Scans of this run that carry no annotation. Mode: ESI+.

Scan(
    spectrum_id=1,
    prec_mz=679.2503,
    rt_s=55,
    peak_list=[(365.134, 100), (337.102, 47), (366.136, 29), (338.101, 25), (367.137, 15), (375.082, 8), (259.016, 8), (403.089, 7), (526.576, 7), (219.063, 6), (223.089, 6), (267.971, 6), (291.166, 6), (321.118, 6), (365.955, 6), (501.204, 6), (536.786, 6), (175.014, 6), (183.031, 6), (337.146, 6), (483.148, 6), (339.113, 5)]
)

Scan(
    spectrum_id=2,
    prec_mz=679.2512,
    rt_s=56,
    peak_list=[(365.134, 100), (337.104, 45), (366.136, 19), (338.102, 15), (367.145, 7), (331.341, 6), (151.986, 6), (549.024, 5), (444.974, 5), (270.892, 5), (365.012, 5), (233.075, 5), (308.054, 5), (335.971, 5), (343.262, 5), (381.932, 5), (199.924, 4), (240.963, 4), (207.062, 4), (490.095, 4), (423.168, 4), (637.322, 4), (225.106, 4)]
)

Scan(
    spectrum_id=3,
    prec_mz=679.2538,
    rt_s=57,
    peak_list=[(365.134, 100), (337.104, 47), (338.108, 23), (366.135, 19), (367.143, 7), (263.153, 6), (585.523, 6), (407.143, 5), (477.892, 5), (600.546, 5), (513.060, 5), (646.550, 5), (381.967, 5), (165.080, 4), (365.228, 4), (389.028, 4), (322.113, 4), (381.434, 4), (592.960, 4), (637.171, 4), (335.226, 4), (339.098, 4), (337.178, 4)]
)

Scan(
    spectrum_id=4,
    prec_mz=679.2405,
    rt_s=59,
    peak_list=[(365.133, 100), (337.106, 39), (366.136, 24), (338.107, 9), (367.134, 6), (339.107, 6), (241.058, 4), (365.065, 4), (411.245, 4), (147.930, 4), (507.616, 4), (595.738, 4), (651.543, 4), (267.945, 4), (363.983, 4), (266.197, 4), (483.030, 4), (635.151, 4), (336.110, 4), (395.059, 4), (399.012, 4), (365.188, 3)]
)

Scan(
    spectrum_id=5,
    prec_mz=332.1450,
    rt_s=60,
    peak_list=[(149.059, 100), (105.033, 34), (150.063, 23), (160.988, 5), (295.087, 5), (106.034, 5), (148.993, 5), (151.066, 5), (181.062, 5), (149.015, 4), (152.098, 4), (171.102, 4), (233.024, 4), (264.009, 4), (279.018, 4), (283.161, 4)]
)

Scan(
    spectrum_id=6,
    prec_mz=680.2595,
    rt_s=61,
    peak_list=[(365.135, 100), (337.103, 35), (366.137, 17), (338.108, 6), (367.141, 6), (243.103, 5), (358.990, 4), (385.226, 4), (315.941, 3), (348.194, 3), (381.116, 3), (441.296, 3), (618.022, 3), (331.059, 3), (359.929, 3), (372.069, 3), (383.048, 3), (445.054, 3), (604.617, 3), (270.022, 3), (439.193, 3), (483.139, 3), (554.007, 3), (571.014, 3), (231.137, 2), (487.067, 2), (540.778, 2), (339.106, 2)]
)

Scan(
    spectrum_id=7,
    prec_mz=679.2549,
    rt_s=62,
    peak_list=[(365.134, 100), (337.105, 49), (366.137, 26), (338.108, 18), (367.146, 8), (332.018, 5), (340.971, 5), (219.099, 4), (278.039, 4), (339.124, 4), (365.073, 4), (385.285, 4), (440.031, 4), (247.078, 4), (313.095, 4), (368.965, 4), (368.147, 4), (484.364, 4), (295.213, 4), (485.331, 4), (519.601, 4)]
)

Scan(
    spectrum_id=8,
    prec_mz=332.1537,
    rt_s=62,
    peak_list=[(149.058, 100), (150.061, 22), (105.031, 15), (137.058, 7), (106.033, 7), (219.982, 5), (286.099, 5), (121.100, 4), (138.056, 4), (112.046, 4), (171.096, 4), (205.030, 4), (295.187, 4), (314.268, 4), (98.972, 4), (136.010, 4), (152.101, 4), (177.092, 4), (271.052, 4), (273.026, 4), (108.996, 4), (320.185, 4), (151.190, 3), (237.954, 3), (312.031, 3), (275.253, 3)]
)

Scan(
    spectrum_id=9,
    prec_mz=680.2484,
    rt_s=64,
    peak_list=[(365.135, 100), (337.102, 40), (366.136, 22), (338.107, 14), (367.137, 12), (399.020, 6), (197.011, 5), (367.222, 5), (215.039, 5), (410.194, 5), (627.075, 5), (300.880, 4), (120.083, 4), (243.091, 4), (301.080, 4), (453.177, 4), (487.071, 4), (622.428, 4), (321.100, 3)]
)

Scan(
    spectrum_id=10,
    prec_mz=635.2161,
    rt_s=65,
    peak_list=[(337.102, 100), (338.106, 22), (339.105, 11), (180.004, 9), (267.051, 9), (399.068, 8), (608.990, 8), (136.925, 8), (213.070, 8), (347.182, 8), (338.187, 7), (271.023, 7), (436.784, 7), (527.074, 7), (569.125, 7), (616.298, 7), (366.150, 5)]
)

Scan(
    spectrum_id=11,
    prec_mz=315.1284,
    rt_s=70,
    peak_list=[(149.058, 100), (177.089, 39), (105.033, 37), (313.165, 13), (150.063, 12), (178.090, 5), (149.026, 5), (260.169, 5), (171.059, 4), (211.167, 4), (227.023, 4), (166.999, 4), (275.034, 4), (151.036, 4), (157.087, 4), (209.150, 4), (313.243, 4), (215.023, 3)]
)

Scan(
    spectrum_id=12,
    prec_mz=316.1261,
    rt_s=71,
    peak_list=[(149.058, 100), (177.089, 88), (105.033, 25), (150.061, 18), (178.094, 12), (123.043, 5), (151.071, 5), (265.124, 4), (301.128, 4), (109.065, 3), (159.096, 3), (263.002, 3), (101.923, 3), (293.092, 3), (101.015, 3), (179.094, 3), (281.164, 3), (106.039, 3), (147.005, 3), (171.096, 3), (275.080, 3), (292.058, 3), (314.174, 3), (157.084, 3), (257.246, 3), (149.124, 3), (257.074, 3), (313.229, 3)]
)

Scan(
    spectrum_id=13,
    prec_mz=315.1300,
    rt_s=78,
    peak_list=[(149.058, 100), (177.090, 76), (105.032, 35), (178.092, 13), (150.060, 12), (106.036, 8), (313.164, 8), (206.199, 7), (287.217, 6), (151.068, 6), (123.039, 5), (169.053, 5), (178.997, 5), (157.085, 5), (210.019, 5), (215.024, 5), (219.134, 5)]
)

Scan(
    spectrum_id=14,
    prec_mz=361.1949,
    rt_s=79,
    peak_list=[(163.073, 100), (105.032, 24), (164.078, 20), (321.105, 8), (313.226, 6), (117.071, 6), (205.107, 5), (239.078, 5), (106.038, 5), (339.226, 5), (146.059, 5), (147.041, 5), (359.107, 5), (149.021, 4), (167.069, 4), (199.095, 4), (306.068, 4), (331.210, 4), (116.054, 4), (155.045, 4), (163.930, 4), (183.106, 4), (334.144, 4), (149.051, 4), (291.919, 4)]
)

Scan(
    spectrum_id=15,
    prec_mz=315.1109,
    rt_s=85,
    peak_list=[(149.059, 100), (105.033, 53), (177.089, 50), (150.059, 11), (313.157, 10), (106.036, 9), (229.977, 7), (169.120, 6), (178.092, 6), (191.037, 6), (171.098, 6), (181.083, 5), (182.061, 5), (241.015, 5), (209.121, 5), (221.048, 5), (296.184, 5), (297.098, 5)]
)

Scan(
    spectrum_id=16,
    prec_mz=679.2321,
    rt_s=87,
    peak_list=[(365.133, 100), (337.103, 39), (366.135, 25), (338.105, 17), (367.139, 12), (105.033, 8), (482.012, 6), (336.985, 5), (243.103, 5), (314.208, 5), (199.028, 5), (536.942, 5), (554.544, 5), (201.050, 5), (425.203, 5), (622.354, 5), (250.911, 4), (335.960, 4), (423.110, 4), (485.151, 4), (497.468, 4), (641.389, 4), (643.057, 4), (339.101, 4), (275.088, 3)]
)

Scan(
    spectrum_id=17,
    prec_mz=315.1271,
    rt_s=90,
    peak_list=[(149.059, 100), (177.090, 77), (105.032, 65), (178.092, 16), (150.061, 13), (107.035, 7), (94.982, 6), (243.094, 6), (191.139, 6), (253.190, 6), (259.044, 6), (89.055, 6), (139.113, 6), (184.983, 6), (263.127, 6), (297.112, 6), (155.065, 6), (197.083, 6), (259.080, 6), (263.047, 6), (297.043, 6), (151.061, 5), (171.095, 5), (313.170, 5)]
)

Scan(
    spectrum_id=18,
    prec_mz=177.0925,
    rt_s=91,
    peak_list=[(105.032, 100), (177.090, 68), (123.044, 26), (141.089, 15), (157.047, 9), (97.064, 8), (127.052, 8), (105.070, 8), (92.897, 8), (106.993, 8), (139.961, 8), (152.052, 7), (149.056, 7), (161.998, 7), (97.995, 7), (144.000, 7), (158.994, 7), (106.038, 6), (158.004, 5)]
)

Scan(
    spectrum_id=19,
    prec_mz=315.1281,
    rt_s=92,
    peak_list=[(149.059, 100), (177.090, 70), (105.033, 51), (150.062, 15), (106.040, 11), (299.196, 8), (152.069, 8), (236.093, 8), (281.080, 8), (268.026, 7), (313.208, 7), (151.048, 7), (257.088, 7), (313.165, 7), (162.006, 6), (246.946, 6), (257.240, 6), (127.865, 6), (149.005, 6), (226.993, 6), (265.021, 6), (285.172, 6), (178.092, 5)]
)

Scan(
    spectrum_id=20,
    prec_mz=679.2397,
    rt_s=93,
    peak_list=[(365.134, 100), (337.103, 58), (366.138, 29), (338.102, 12), (339.104, 11), (367.141, 10), (221.122, 9), (233.066, 8), (597.213, 8), (221.066, 8), (317.934, 8), (378.102, 8), (535.906, 7), (629.122, 7), (572.045, 7), (295.025, 7), (343.148, 7), (621.793, 7), (659.536, 7), (365.282, 6), (560.614, 6), (652.057, 6), (105.035, 6), (163.073, 6), (337.321, 6), (433.102, 6), (530.187, 6), (661.518, 6)]
)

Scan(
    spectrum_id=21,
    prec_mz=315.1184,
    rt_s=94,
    peak_list=[(149.059, 100), (177.090, 55), (105.033, 29), (178.091, 12), (313.157, 9), (150.061, 8), (285.047, 7), (272.268, 6), (281.027, 6), (292.065, 6), (106.035, 6), (229.005, 6), (149.088, 6), (150.980, 6), (151.068, 6), (181.152, 6), (271.261, 6), (123.035, 5), (216.113, 5), (313.083, 5)]
)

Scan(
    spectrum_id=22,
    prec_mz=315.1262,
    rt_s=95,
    peak_list=[(149.059, 100), (177.091, 65), (105.032, 35), (150.062, 14), (313.247, 7), (199.120, 6), (178.100, 6), (294.978, 6), (106.036, 5), (171.099, 5), (267.948, 5), (141.022, 5), (148.952, 5), (199.162, 5), (123.046, 4), (163.109, 4), (199.036, 4), (252.084, 4), (281.094, 4), (313.161, 4)]
)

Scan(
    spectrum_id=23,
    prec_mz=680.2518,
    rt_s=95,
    peak_list=[(365.133, 100), (337.102, 62), (366.136, 30), (338.104, 11), (367.135, 9), (583.053, 8), (216.958, 8), (321.109, 7), (287.011, 6), (439.189, 6), (361.008, 6), (613.995, 6), (150.104, 6), (323.234, 6), (339.105, 5), (587.281, 5), (590.513, 5), (384.095, 5), (428.085, 5)]
)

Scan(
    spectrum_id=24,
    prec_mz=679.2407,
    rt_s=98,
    peak_list=[(365.135, 100), (337.103, 53), (366.138, 23), (338.108, 13), (277.105, 6), (351.235, 5), (234.099, 5), (431.944, 5), (338.311, 5), (149.056, 5), (283.104, 5), (407.007, 5), (550.521, 5), (576.003, 5), (367.143, 4), (383.092, 3)]
)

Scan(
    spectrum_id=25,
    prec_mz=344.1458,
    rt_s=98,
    peak_list=[(163.074, 100), (105.032, 57), (164.079, 13), (187.109, 7), (314.082, 7), (178.997, 7), (299.031, 6), (162.074, 6), (197.014, 6), (325.088, 6), (149.054, 6), (152.057, 6), (301.083, 6), (160.988, 6), (212.020, 6), (299.076, 6), (327.174, 6), (96.008, 5), (322.085, 5), (181.091, 5), (186.077, 5), (291.057, 5), (153.049, 5), (165.080, 5), (171.101, 5), (319.156, 5)]
)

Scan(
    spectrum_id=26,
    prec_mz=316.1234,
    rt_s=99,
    peak_list=[(149.058, 100), (177.091, 63), (105.032, 58), (178.092, 17), (150.061, 14), (171.102, 13), (123.042, 9), (178.997, 7), (299.162, 7), (127.008, 6), (129.068, 6), (224.062, 6), (239.016, 6), (267.051, 6), (294.227, 6), (218.890, 5), (279.330, 5), (292.062, 5), (298.079, 5), (313.208, 5)]
)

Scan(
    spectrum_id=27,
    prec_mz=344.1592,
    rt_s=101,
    peak_list=[(163.073, 100), (105.032, 76), (164.077, 21), (327.076, 10), (141.095, 6), (165.082, 6), (106.035, 5), (108.043, 5), (249.101, 5), (107.039, 5), (327.027, 5), (314.159, 5), (155.070, 5), (99.081, 4), (185.076, 4), (262.071, 4), (324.207, 4)]
)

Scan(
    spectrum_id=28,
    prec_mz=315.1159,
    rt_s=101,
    peak_list=[(149.058, 100), (177.090, 59), (105.032, 39), (178.091, 10), (150.062, 9), (127.140, 5), (225.062, 5), (106.038, 5), (209.081, 5), (237.087, 5), (151.014, 4), (195.059, 4), (237.899, 4), (104.935, 4), (151.068, 4), (201.041, 4), (313.156, 3)]
)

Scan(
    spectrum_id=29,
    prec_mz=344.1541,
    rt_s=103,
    peak_list=[(163.074, 100), (105.033, 80), (164.078, 20), (106.033, 15), (165.080, 10), (301.052, 9), (234.066, 7), (252.985, 7), (257.087, 7), (283.024, 7), (195.046, 6), (333.081, 6), (139.020, 6), (127.005, 5), (141.017, 5), (202.066, 5), (221.048, 5), (321.125, 5)]
)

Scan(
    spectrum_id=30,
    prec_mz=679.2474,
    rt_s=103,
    peak_list=[(365.135, 100), (337.103, 84), (338.106, 27), (366.139, 20), (261.016, 8), (140.986, 7), (188.054, 7), (486.993, 6), (313.039, 6), (363.400, 6), (385.246, 6), (601.853, 6), (179.002, 6), (337.044, 6), (400.050, 6), (406.117, 6), (611.107, 6), (365.212, 5), (339.105, 5)]
)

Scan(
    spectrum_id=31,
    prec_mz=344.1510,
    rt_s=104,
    peak_list=[(163.073, 100), (105.033, 61), (164.079, 21), (321.029, 6), (342.228, 6), (221.063, 5), (163.043, 5), (183.101, 5), (185.080, 5), (325.354, 5), (303.279, 5), (316.903, 5), (123.042, 4), (152.997, 4), (291.152, 4), (182.969, 4), (326.312, 4), (327.038, 4), (342.103, 4), (301.061, 3)]
)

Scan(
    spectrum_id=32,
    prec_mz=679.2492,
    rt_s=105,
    peak_list=[(365.133, 100), (337.102, 40), (366.137, 22), (338.107, 13), (367.137, 9), (432.077, 5), (449.890, 5), (651.544, 4), (243.097, 4), (590.977, 4), (163.076, 4), (296.859, 4), (413.251, 4), (495.006, 4), (507.101, 4), (511.022, 4), (677.103, 4), (340.108, 4), (150.982, 4), (272.114, 4), (323.220, 4), (371.057, 4), (417.291, 4), (652.555, 4), (144.951, 3), (260.037, 3), (370.204, 3), (552.519, 3)]
)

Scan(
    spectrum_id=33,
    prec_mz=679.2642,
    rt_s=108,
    peak_list=[(365.135, 100), (337.103, 57), (366.139, 40), (338.107, 19), (367.137, 14), (339.110, 8), (274.931, 6), (340.115, 6), (212.980, 6), (191.098, 5), (343.155, 5), (436.950, 5), (501.053, 5), (364.025, 5), (590.388, 5), (352.133, 5), (383.122, 5), (415.878, 5)]
)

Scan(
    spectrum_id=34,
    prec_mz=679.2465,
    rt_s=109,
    peak_list=[(365.135, 100), (337.103, 71), (366.137, 36), (367.142, 11), (339.113, 8), (231.119, 7), (327.167, 6), (338.105, 6), (349.969, 6), (365.207, 6), (134.985, 6), (137.076, 6), (480.089, 6), (217.979, 5), (279.074, 5), (422.035, 5), (581.120, 5), (156.072, 5), (294.981, 5), (297.109, 5), (340.047, 5), (364.070, 5), (321.107, 4), (339.050, 4), (396.993, 4), (439.055, 4), (606.956, 4), (662.096, 4)]
)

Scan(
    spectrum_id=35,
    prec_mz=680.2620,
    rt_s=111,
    peak_list=[(365.134, 100), (337.104, 48), (366.137, 22), (367.139, 12), (338.105, 9), (76.913, 6), (97.061, 5), (267.057, 5), (152.059, 5), (336.992, 5), (436.855, 5), (461.122, 5), (541.013, 5), (294.984, 4), (332.043, 4), (353.190, 4), (271.127, 4), (297.023, 4), (594.011, 4)]
)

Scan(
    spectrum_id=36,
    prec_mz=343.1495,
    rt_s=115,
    peak_list=[(163.075, 100), (105.033, 48), (164.077, 21), (123.042, 7), (277.085, 7), (239.041, 6), (283.151, 6), (96.080, 5), (107.054, 5), (315.086, 5), (257.243, 5), (317.119, 5), (181.048, 5), (196.877, 5), (323.173, 5), (138.987, 4), (322.073, 4), (161.091, 4), (261.026, 4), (106.036, 4)]
)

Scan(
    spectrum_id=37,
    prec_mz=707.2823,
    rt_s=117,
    peak_list=[(365.134, 100), (366.138, 25), (367.137, 17), (189.059, 8), (179.000, 7), (263.037, 7), (267.051, 7), (367.241, 7), (295.001, 6), (245.938, 6), (437.129, 6), (447.166, 6), (226.045, 6), (337.018, 6), (494.232, 6), (516.099, 6), (137.060, 6), (245.150, 6), (391.023, 6), (407.047, 6), (105.031, 5), (224.067, 5), (225.074, 5), (264.083, 5), (365.236, 5), (407.099, 5), (457.198, 5), (539.193, 5)]
)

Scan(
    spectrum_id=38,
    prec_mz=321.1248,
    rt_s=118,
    peak_list=[(171.098, 100), (172.098, 41), (207.090, 29), (234.014, 29), (219.048, 27), (261.042, 27), (293.089, 27), (319.126, 27), (161.991, 26), (182.979, 26), (256.080, 26), (111.046, 25), (129.019, 25), (265.254, 24), (276.014, 24), (283.271, 24), (189.075, 23), (258.980, 23), (298.052, 23), (209.032, 22), (281.254, 21)]
)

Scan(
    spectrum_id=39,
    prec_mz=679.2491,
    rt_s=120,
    peak_list=[(365.134, 100), (337.103, 38), (366.136, 26), (179.005, 6), (263.082, 5), (178.920, 5), (338.105, 5), (291.083, 5), (677.341, 5), (576.223, 4), (339.116, 4), (194.067, 4), (292.089, 4), (301.059, 4), (499.048, 4), (175.869, 4), (404.968, 4), (442.114, 4), (677.191, 4), (289.036, 4), (367.142, 3)]
)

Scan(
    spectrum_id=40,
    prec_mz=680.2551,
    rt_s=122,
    peak_list=[(365.134, 100), (337.105, 73), (338.108, 23), (366.140, 22), (367.143, 9), (372.944, 5), (536.643, 5), (339.123, 5), (383.102, 5), (611.274, 5), (339.094, 4), (341.122, 4), (368.145, 4), (373.101, 4), (290.013, 4), (405.056, 4), (615.484, 4), (678.304, 4), (229.929, 4), (343.178, 4), (205.070, 4), (216.947, 4), (298.121, 4), (301.059, 4), (303.084, 4), (364.177, 4), (407.083, 4), (449.094, 4)]
)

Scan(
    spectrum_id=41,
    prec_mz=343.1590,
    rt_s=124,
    peak_list=[(163.074, 100), (105.033, 26), (164.077, 21), (239.053, 6), (327.085, 6), (326.168, 5), (223.131, 4), (106.035, 4), (107.037, 4), (133.088, 4), (91.057, 4), (165.076, 4), (337.055, 4), (341.265, 4), (195.090, 4), (167.040, 4), (276.903, 4), (282.065, 4), (129.098, 4), (163.038, 4), (193.049, 4), (285.051, 4), (106.935, 3), (115.056, 3), (135.044, 3), (165.108, 3), (181.051, 3), (255.241, 3)]
)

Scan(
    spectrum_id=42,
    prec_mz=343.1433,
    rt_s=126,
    peak_list=[(163.074, 100), (105.031, 47), (164.080, 19), (171.098, 12), (106.036, 10), (193.047, 9), (165.052, 8), (341.260, 8), (137.057, 7), (235.062, 6), (123.041, 6), (211.014, 6), (115.050, 6), (143.071, 6), (194.053, 6), (241.018, 6), (163.106, 5), (251.088, 5), (340.256, 5), (153.054, 5), (203.037, 5), (221.060, 5), (285.179, 5), (341.144, 5), (131.983, 5), (139.064, 5), (165.077, 5), (315.111, 5)]
)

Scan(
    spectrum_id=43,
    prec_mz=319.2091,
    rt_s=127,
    peak_list=[(171.098, 100), (172.104, 16), (177.092, 6), (297.263, 6), (212.003, 5), (139.074, 5), (239.179, 5), (245.188, 5), (302.061, 5), (129.100, 5), (105.032, 5), (161.081, 5), (179.029, 5), (185.078, 5), (263.089, 5), (317.197, 5), (163.035, 5), (190.168, 5), (197.019, 5), (235.094, 5), (169.079, 4), (229.056, 4), (274.843, 4), (178.090, 4), (195.063, 4), (205.079, 4), (167.068, 4), (203.045, 4)]
)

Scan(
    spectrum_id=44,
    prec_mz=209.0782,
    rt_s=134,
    peak_list=[(209.077, 100), (105.033, 21), (207.101, 20), (149.055, 19), (194.054, 19), (153.092, 15), (135.079, 14), (150.065, 14), (178.059, 13), (169.123, 13), (149.096, 12), (197.012, 12), (103.052, 11), (147.117, 11), (207.135, 11), (99.044, 10), (161.056, 10), (159.061, 9), (199.115, 9), (167.107, 8), (190.025, 8), (193.065, 8), (173.053, 8), (133.031, 7), (138.105, 7), (166.014, 7), (170.057, 7), (192.138, 7)]
)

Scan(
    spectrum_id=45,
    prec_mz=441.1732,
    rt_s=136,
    peak_list=[(441.174, 100), (265.135, 13), (217.079, 10), (388.142, 9), (211.069, 9), (173.039, 8), (309.046, 8), (109.102, 8), (181.088, 8), (231.128, 8), (253.140, 8), (303.004, 8), (357.060, 8), (155.990, 7), (196.958, 7), (230.083, 7), (239.062, 7), (343.126, 7), (411.060, 7), (181.046, 7), (214.116, 7), (241.139, 7), (287.055, 7), (289.046, 7), (311.052, 7), (391.121, 7), (399.046, 7), (105.068, 6)]
)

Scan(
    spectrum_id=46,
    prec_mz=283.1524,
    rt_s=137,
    peak_list=[(283.151, 100), (281.135, 41), (265.138, 34), (207.098, 16), (249.110, 12), (202.037, 11), (239.142, 11), (105.070, 11), (110.973, 11), (153.121, 11), (225.083, 11), (103.077, 11), (120.993, 11), (161.096, 11), (219.057, 11), (260.025, 10), (91.055, 10), (139.078, 10), (171.109, 10), (209.184, 10), (133.097, 9), (181.158, 9), (219.811, 9), (227.026, 9), (119.015, 9), (125.092, 9), (142.010, 9), (179.037, 9)]
)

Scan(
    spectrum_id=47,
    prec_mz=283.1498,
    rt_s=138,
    peak_list=[(283.150, 100), (281.133, 37), (265.138, 19), (207.096, 9), (177.087, 8), (229.124, 8), (209.095, 7), (247.130, 7), (247.257, 7), (167.144, 6), (242.264, 6), (103.073, 6), (105.072, 6), (110.066, 6), (125.052, 6), (208.061, 6), (275.063, 6), (165.156, 6), (201.182, 6), (125.097, 5), (133.982, 5), (149.131, 5), (167.060, 5), (249.148, 5), (250.153, 5), (259.027, 5), (151.151, 5), (200.022, 5)]
)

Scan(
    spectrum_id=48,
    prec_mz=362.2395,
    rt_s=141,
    peak_list=[(163.074, 100), (105.033, 52), (362.238, 31), (164.077, 30), (167.035, 8), (178.102, 7), (209.012, 7), (86.108, 7), (106.041, 7), (191.066, 7), (281.144, 7), (162.987, 7), (195.070, 6), (206.022, 6), (322.123, 6), (142.034, 6), (289.042, 6), (114.947, 6), (231.028, 6), (254.096, 6), (165.079, 6), (183.095, 6), (110.987, 5), (159.036, 5), (301.080, 5), (113.096, 5), (151.078, 5), (193.076, 5)]
)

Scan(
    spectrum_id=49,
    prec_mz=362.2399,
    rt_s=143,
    peak_list=[(163.074, 100), (362.236, 43), (105.034, 38), (164.077, 19), (321.107, 9), (277.095, 7), (246.191, 7), (293.082, 7), (327.081, 7), (182.112, 7), (102.045, 6), (292.069, 6), (325.239, 6), (329.216, 6), (360.130, 6), (157.049, 6), (265.178, 6), (100.965, 5), (167.148, 5), (199.008, 5), (207.110, 5), (241.052, 5), (243.101, 5), (270.068, 5), (301.049, 5), (123.046, 5), (164.934, 5), (186.120, 5)]
)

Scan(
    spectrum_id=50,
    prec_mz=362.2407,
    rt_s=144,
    peak_list=[(163.074, 100), (362.239, 70), (105.033, 30), (164.076, 15), (321.110, 10), (123.042, 8), (319.076, 6), (163.137, 5), (106.036, 5), (168.020, 5), (181.083, 5), (260.987, 5), (155.070, 4), (164.103, 4), (265.014, 4), (167.032, 4), (183.074, 4), (260.066, 4), (212.104, 4), (244.087, 4), (347.118, 4), (360.208, 4), (163.109, 4), (167.071, 4), (198.966, 4), (209.042, 4), (231.112, 4), (243.097, 4)]
)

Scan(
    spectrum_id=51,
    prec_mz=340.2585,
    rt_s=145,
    peak_list=[(163.074, 100), (340.259, 46), (105.032, 36), (338.107, 28), (181.050, 11), (322.246, 10), (227.128, 6), (323.258, 5), (250.084, 5), (169.055, 4), (197.114, 4), (330.000, 4), (199.044, 4), (209.072, 4), (125.059, 4), (228.091, 4), (196.180, 4), (218.822, 4), (255.085, 4), (284.055, 4), (167.107, 3), (215.015, 3), (227.170, 3), (310.375, 3), (337.102, 3), (137.058, 3), (153.051, 3), (314.201, 3)]
)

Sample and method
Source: Homo sapiens
Acquired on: maXis
This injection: material: skin swab
Project: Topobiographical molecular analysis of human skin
